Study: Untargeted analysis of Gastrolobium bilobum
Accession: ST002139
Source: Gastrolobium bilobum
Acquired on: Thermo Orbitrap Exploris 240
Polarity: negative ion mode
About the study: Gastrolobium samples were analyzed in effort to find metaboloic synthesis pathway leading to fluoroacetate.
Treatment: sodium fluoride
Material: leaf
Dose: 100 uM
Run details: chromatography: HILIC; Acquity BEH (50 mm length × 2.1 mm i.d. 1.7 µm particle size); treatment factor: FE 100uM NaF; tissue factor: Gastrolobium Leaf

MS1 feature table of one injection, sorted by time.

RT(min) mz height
1.52 179.9585 9.0e4
1.52 520.2039 8.4e4
1.52 149.0455 5.9e4
1.53 413.2181 4.7e5
1.53 459.2238 1.8e5
1.53 202.0734 5.6e4
1.53 221.0667 3.8e5
1.53 212.9792 1.3e5
1.53 227.0572 8.7e4
1.53 343.0802 8.1e4
1.53 363.0286 1.8e5
1.53 209.0666 1.5e5
1.53 370.0993 1.3e5
1.53 201.0350 1.1e5
1.53 217.0983 1.1e5
1.53 344.9675 5.9e4
1.53 192.0336 5.7e4
1.53 271.9212 5.4e4
1.53 199.0379 2.6e5
1.53 252.0514 1.3e5
1.53 407.1095 1.0e5
1.53 342.9708 8.9e4
1.53 306.0161 7.9e4
1.53 226.0568 6.6e4
1.53 174.8649 6.5e4
1.53 431.0158 5.7e4
1.53 181.0176 5.4e5
1.53 257.0434 3.1e5
1.53 93.0206 1.6e5
1.53 351.1200 1.4e5
1.53 323.0885 1.3e5
1.53 401.1089 1.3e5
1.53 325.0782 1.1e5
1.53 391.0804 1.0e5
1.53 259.0404 8.9e4
1.53 231.9450 8.8e4
1.53 230.9406 5.9e4
1.53 80.0016 5.7e4
1.54 284.0624 3.0e5
1.54 418.0992 1.2e5
1.54 126.8810 1.1e5
1.54 285.9086 9.2e4
1.54 231.9195 7.6e4
1.54 191.9319 6.5e4
1.54 189.0340 6.0e4
1.54 247.0725 5.4e5
1.54 482.7894 5.8e4
1.54 248.9591 5.5e4
1.54 386.8414 2.2e5
1.54 155.8742 1.7e5
1.54 361.0696 1.6e5
1.54 388.0885 1.8e5
1.54 371.0984 1.4e5
1.54 370.1143 9.3e4
1.54 452.1410 5.9e4
1.54 363.0663 5.3e4
1.55 157.8719 1.1e5
1.55 226.8012 7.9e4
1.55 227.0542 7.8e4
1.55 415.2342 5.3e4
1.55 243.1714 1.6e5
1.55 192.9288 1.1e5
1.55 68.9958 1.0e5
1.55 199.8869 5.5e4
1.55 137.9867 5.5e4
1.55 330.8074 5.3e4
1.55 208.9858 1.7e5
1.55 252.0185 1.6e5
1.55 277.1558 1.3e5
1.55 336.8588 1.2e5
1.55 417.2493 7.2e4
1.55 230.9983 6.6e4
1.55 404.8463 6.2e4
1.55 234.7616 5.8e4
1.55 210.9692 5.8e4
1.55 133.0507 3.8e5
1.55 228.0878 9.0e4
1.55 337.8434 8.1e4
1.56 214.8800 3.6e5
1.56 355.0095 1.1e5
1.56 188.8615 1.0e5
1.56 136.9098 9.4e4
1.56 207.9186 8.0e4
1.56 159.8787 6.7e4
1.56 239.9030 6.3e4
1.56 185.8657 2.1e5
1.56 341.8352 2.1e5
1.56 80.9748 1.5e5
1.56 141.8681 1.4e5
1.56 216.8770 1.2e5
1.56 387.1664 9.9e4
1.56 479.1406 7.5e4
1.56 197.8522 5.5e4
1.56 129.0193 3.7e5
1.56 174.9561 5.8e4
1.56 197.8898 1.5e5
1.56 244.0827 6.6e4
1.56 366.9981 6.0e4
1.56 326.8300 5.7e4
1.56 254.0240 5.2e4
1.57 267.0735 5.4e5
1.57 496.1307 9.7e4
1.57 469.1116 1.1e5
1.57 335.0610 8.9e4
1.57 366.8573 6.4e4
1.57 100.9336 3.5e5
1.57 330.0688 5.9e4
1.57 287.0018 5.5e4
1.57 191.8551 3.5e5
1.57 335.8911 1.7e5
1.57 451.2186 1.1e5
1.57 468.2087 6.2e4
1.58 224.8035 9.8e4
1.58 229.8743 5.6e4
1.58 605.1875 5.4e4
1.58 187.0193 5.4e4
1.58 232.7640 7.2e4
1.58 339.8383 5.7e5
1.58 161.0092 1.4e5
1.58 227.0589 9.8e4
1.58 300.0935 9.7e4
1.58 226.0124 9.2e4
1.58 342.8362 6.7e4
1.58 192.0527 1.0e5
1.58 376.8124 9.2e4
1.58 144.9918 6.6e4
1.58 255.0485 5.8e4
1.59 147.0663 1.7e5
1.59 273.0747 1.5e5
1.59 244.9854 1.1e5
1.59 325.8622 1.1e5
1.59 275.0776 7.4e4
1.59 331.9326 5.5e4
1.59 178.8152 5.4e4
1.59 194.9243 5.3e4
1.59 389.1817 1.7e5
1.59 563.1618 1.1e5
1.59 223.9086 1.0e5
1.59 179.0561 8.6e4
1.59 438.1250 6.4e4
1.59 146.0347 6.3e4
1.59 204.0855 5.9e4
1.59 421.1354 5.8e4
1.59 473.2029 5.6e4
1.59 242.0518 2.4e5
1.59 231.9164 1.5e5
1.59 318.9798 1.1e5
1.59 175.0248 8.8e4
1.59 408.8232 8.4e4
1.59 362.8754 6.5e4
1.60 180.8996 3.0e5
1.60 378.1405 9.0e4
1.60 344.9790 8.5e4
1.60 180.9731 5.4e4
1.60 185.9474 1.0e5
1.60 472.8334 7.1e4
1.60 141.9364 7.3e4
1.60 174.8649 6.4e4
1.60 311.1138 6.1e4
1.60 342.8773 6.0e4
1.60 326.8299 5.5e4
1.60 326.9034 1.4e5
1.60 245.9843 1.4e5
1.60 293.0489 8.2e4
1.60 202.0733 7.4e4
1.60 168.9894 7.0e4
1.60 228.0878 5.8e4
1.61 146.9660 2.1e5
1.61 266.0894 2.0e5
1.61 273.8911 1.2e5
1.61 202.9289 7.3e4
1.61 156.0666 6.4e4
1.61 166.9937 5.2e4
1.61 215.0328 5.4e5
1.61 197.0667 4.1e5
1.61 258.9159 2.6e5
1.61 265.0541 1.6e5
1.61 227.0566 8.5e4
1.61 98.9719 8.4e4
1.61 189.9402 6.4e4
1.61 129.9758 6.3e4
1.61 194.9058 3.4e5
1.61 138.8601 2.0e5
1.61 299.9192 1.7e5
1.61 215.9731 5.7e4
1.61 351.1197 5.5e4
1.61 142.9446 5.5e4
1.61 151.0612 3.0e5
1.61 214.0569 2.4e5
1.61 68.9957 1.3e5
1.61 358.0994 1.3e5
1.61 142.9817 1.1e5
1.61 330.0467 1.0e5
1.61 190.8425 6.4e4
1.61 394.8908 5.4e4
1.62 91.0081 3.8e5
1.62 296.0734 1.0e5
1.62 248.9597 8.2e4
1.62 195.9058 8.0e4
1.62 89.0244 5.0e5
